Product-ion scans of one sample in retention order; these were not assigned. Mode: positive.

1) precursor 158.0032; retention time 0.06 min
53.039: 6
54.948: 6
55.935: 71
70.943: 10
72.938: 14
78.998: 13
88.953: 6
88.969: 6
90.948: 9
97.008: 56
106.992: 44
111.969: 19
125.003: 100
128.951: 20
129.979: 7
135.946: 12
146.962: 14
153.956: 9

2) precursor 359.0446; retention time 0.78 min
62.983: 23
96.922: 29
112.896: 6
114.893: 3
132.003: 12
138.053: 3
146.019: 5
191.040: 2
199.991: 9
204.024: 7
226.007: 2
232.897: 8
255.033: 7
257.049: 3
269.049: 31
287.060: 4
301.039: 8
359.044: 100

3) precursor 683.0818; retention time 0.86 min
197.826: 4
228.109: 5
300.997: 16
315.081: 6
331.053: 16
354.973: 5
390.991: 100
406.472: 5
683.080: 71

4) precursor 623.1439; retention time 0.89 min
56.966: 24
199.076: 7
225.056: 12
243.066: 13
269.046: 8
287.056: 21
305.063: 6
331.053: 100
623.135: 28

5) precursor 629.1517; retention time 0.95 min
62.983: 4
132.003: 12
146.019: 4
175.046: 4
203.076: 6
204.025: 11
279.057: 9
315.080: 13
337.062: 100
629.153: 29

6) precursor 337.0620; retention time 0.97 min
56.050: 2
62.983: 6
132.003: 17
138.053: 4
146.019: 5
164.030: 2
175.045: 6
178.009: 5
203.077: 6
204.025: 13
217.056: 2
221.051: 2
221.086: 3
233.053: 2
261.047: 3
279.056: 11
326.126: 2
337.062: 100

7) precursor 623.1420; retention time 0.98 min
56.966: 57
125.107: 5
142.018: 5
164.023: 4
181.066: 5
199.076: 6
225.055: 20
243.065: 30
261.076: 7
269.044: 9
287.055: 36
305.065: 21
331.052: 100
623.135: 62

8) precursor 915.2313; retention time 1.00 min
56.966: 11
68.099: 5
225.055: 9
243.065: 7
269.046: 5
287.056: 19
305.067: 5
331.052: 100
623.138: 26

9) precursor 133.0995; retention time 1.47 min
69.071: 4
70.074: 15
86.097: 24
87.100: 100

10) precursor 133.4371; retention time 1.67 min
86.097: 33
87.100: 100

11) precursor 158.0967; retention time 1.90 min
53.039: 9
55.935: 17
70.942: 5
78.998: 11
95.050: 5
97.008: 57
106.992: 44
111.969: 6
125.003: 100
128.951: 6
141.019: 6
158.097: 62

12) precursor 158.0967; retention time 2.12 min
53.039: 7
55.935: 20
78.998: 14
95.050: 5
97.008: 66
106.992: 48
111.969: 7
125.003: 100
128.951: 6
141.018: 4
146.961: 4
158.097: 64

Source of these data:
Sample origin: Mus musculus
Mass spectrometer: Q Exactive
Preparation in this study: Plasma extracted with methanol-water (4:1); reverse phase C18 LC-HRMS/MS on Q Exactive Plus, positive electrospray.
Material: blood plasma
Health: healthy
Method: C18 positive, Q Exactive Plus
Treatment: antibiotics
Extract: methanol-water (4:1)
Strain: C57Bl/6j
Dataset: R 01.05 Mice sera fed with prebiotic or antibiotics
